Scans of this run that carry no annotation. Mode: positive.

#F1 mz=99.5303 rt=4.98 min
60.0445 999, 80.9949 44

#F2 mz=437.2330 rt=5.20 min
80.9474 34, 210.9997 30, 244.9332 39, 246.9726 153, 248.9695 61,
303.2894 25, 306.0136 27, 333.9430 28, 359.8585 27, 437.2369 999

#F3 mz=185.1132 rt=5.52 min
84.9598 200, 102.9939 122, 112.0000 138, 121.0050 169, 130.0103 525,
130.9812 97, 131.9750 109, 132.9784 190, 139.0156 999, 149.0234 687

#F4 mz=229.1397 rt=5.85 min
55.9344 229, 105.9350 194, 118.9423 186, 123.9451 249, 128.9505 362,
145.9298 362, 146.9617 406, 153.9559 209, 163.9400 453, 181.9512 999

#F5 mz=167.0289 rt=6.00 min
57.0704 11, 65.0387 21, 72.0806 14, 93.0334 28, 116.9661 16,
121.0282 216, 127.1228 52, 149.0228 999, 150.0266 107

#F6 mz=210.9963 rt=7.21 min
84.9599 85, 128.9513 83, 131.0617 133, 138.9916 179, 146.9607 140,
149.0235 419, 150.0266 999, 151.0285 111, 158.0775 301, 167.0837 339

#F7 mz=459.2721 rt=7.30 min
121.0134 525, 137.0083 411, 153.0036 198, 155.0203 156, 171.0144 770,
263.1291 153, 281.1385 294, 299.1492 999, 300.1531 222, 459.2759 166

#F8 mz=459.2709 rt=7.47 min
121.0135 410, 137.0083 423, 153.0030 208, 155.0189 213, 171.0136 736,
172.0145 130, 263.1284 192, 281.1377 192, 299.1494 999, 459.2748 221

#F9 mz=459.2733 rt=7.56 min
121.0135 497, 137.0082 382, 153.0031 260, 155.0188 220, 171.0137 934,
263.1282 181, 281.1382 229, 297.1332 167, 299.1490 999, 459.2736 221

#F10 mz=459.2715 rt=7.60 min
121.0135 442, 137.0085 335, 153.0032 231, 155.0189 166, 171.0144 869,
222.0643 154, 281.1390 215, 299.1498 999, 300.1506 243, 459.2755 182

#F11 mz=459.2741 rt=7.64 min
121.0134 554, 137.0081 445, 153.0032 271, 155.0190 157, 171.0140 921,
263.1288 181, 281.1389 212, 297.1324 150, 299.1490 999, 459.2754 220

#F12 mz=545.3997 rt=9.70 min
45.0334 8, 62.9815 32, 89.0599 15, 133.0860 14, 210.9971 519,
212.0008 59, 229.0076 23, 395.0204 5, 545.4017 999

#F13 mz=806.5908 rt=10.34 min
184.0726 33, 210.9976 15, 323.2194 8, 502.3537 17, 504.3659 9,
520.3631 7, 522.3768 14, 701.5100 8, 804.5806 80, 806.5940 999

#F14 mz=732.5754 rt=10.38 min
184.0728 15, 210.9988 16, 232.9799 89, 250.9903 25, 399.0058 41,
400.0088 10, 428.3381 8, 446.3452 7, 730.5618 289, 732.5779 999

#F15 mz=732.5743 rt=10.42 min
89.0595 12, 184.0735 23, 232.9797 117, 250.9894 22, 305.2112 14,
307.2257 10, 309.2422 33, 399.0055 50, 730.5619 149, 732.5771 999

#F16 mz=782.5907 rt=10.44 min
184.0730 126, 210.9979 25, 285.2425 25, 313.2741 25, 451.3057 8,
478.3553 7, 520.3652 7, 523.4774 10, 780.5768 37, 782.5941 999

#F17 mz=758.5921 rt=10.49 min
89.0599 8, 133.0857 15, 184.0736 86, 210.9971 12, 377.3060 5,
454.3485 7, 472.3648 7, 474.3871 6, 756.5796 156, 758.5940 999

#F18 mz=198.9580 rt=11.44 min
46.9947 57, 61.0105 915, 62.0184 615, 103.0204 49, 106.9490 879,
108.9468 999, 154.9520 68, 156.9496 112, 196.9631 213, 198.9606 366

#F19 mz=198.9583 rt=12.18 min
46.9955 62, 61.0106 995, 62.0184 719, 103.0210 91, 106.9488 878,
108.9466 999, 154.9519 69, 156.9507 91, 196.9623 234, 198.9601 475

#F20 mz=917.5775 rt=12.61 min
420.9883 261, 552.2723 83, 579.2598 313, 607.2556 183, 621.2683 90,
638.2740 95, 639.2808 999, 640.2852 374, 885.5550 196, 917.5822 471

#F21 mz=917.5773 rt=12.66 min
420.9877 234, 552.2728 89, 579.2614 288, 580.2646 119, 607.2536 165,
639.2820 999, 640.2856 383, 885.5546 158, 886.5573 110, 917.5775 438

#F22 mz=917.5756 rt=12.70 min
420.9887 233, 579.2587 308, 580.2645 128, 607.2554 184, 638.2735 82,
639.2813 999, 640.2847 372, 641.2858 77, 885.5538 204, 917.5797 453

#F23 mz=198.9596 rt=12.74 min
61.0106 909, 73.0286 46, 103.0208 66, 106.9490 691, 108.9469 999,
154.9523 55, 156.9499 73, 183.9372 46, 196.9626 198, 198.9605 366

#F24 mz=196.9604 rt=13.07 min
46.9956 45, 61.0107 835, 62.0185 560, 72.0809 86, 103.0217 61,
106.9490 999, 108.9469 592, 154.9523 73, 156.9507 46, 196.9628 407

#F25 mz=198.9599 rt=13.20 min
46.9952 58, 61.0107 929, 103.0215 67, 106.9488 771, 108.9468 999,
154.9521 44, 156.9496 77, 183.9373 44, 196.9624 255, 198.9602 323

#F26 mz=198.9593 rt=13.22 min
46.9953 48, 61.0107 877, 62.0185 662, 73.0281 54, 103.0213 58,
106.9491 770, 108.9469 999, 156.9501 99, 196.9626 213, 198.9608 391

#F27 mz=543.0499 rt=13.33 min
45.0335 37, 62.9817 54, 89.0596 110, 133.0854 108, 177.1125 38,
198.9604 16, 210.9977 999, 212.0011 69, 229.0088 40, 327.2024 31

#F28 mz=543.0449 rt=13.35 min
45.0338 33, 62.9814 50, 89.0595 126, 133.0858 111, 177.1122 43,
198.9611 17, 210.9973 999, 212.0007 87, 229.0089 38, 327.2010 30

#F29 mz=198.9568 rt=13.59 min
46.9953 48, 61.0106 886, 62.0186 727, 103.0214 79, 106.9491 828,
108.9469 999, 154.9519 58, 156.9501 85, 196.9628 260, 198.9605 379

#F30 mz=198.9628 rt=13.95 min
46.9951 72, 61.0107 961, 62.0184 701, 103.0207 72, 106.9489 795,
108.9468 999, 154.9524 53, 156.9500 94, 196.9624 247, 198.9604 446

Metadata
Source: Taonia atomaria
Instrument: LCMS-qTOF
Study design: Surface metabolites of the brown alga Taonia atomaria were extracted by a brief methanol rinse and profiled by LC-MS as part of the COHESION project.
Preparation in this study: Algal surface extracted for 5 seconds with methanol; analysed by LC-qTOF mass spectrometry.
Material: algal surface extract
Extract: methanol, 5 s surface rinse
Project: Taonia atomaria COHESION project surface extract
MassIVE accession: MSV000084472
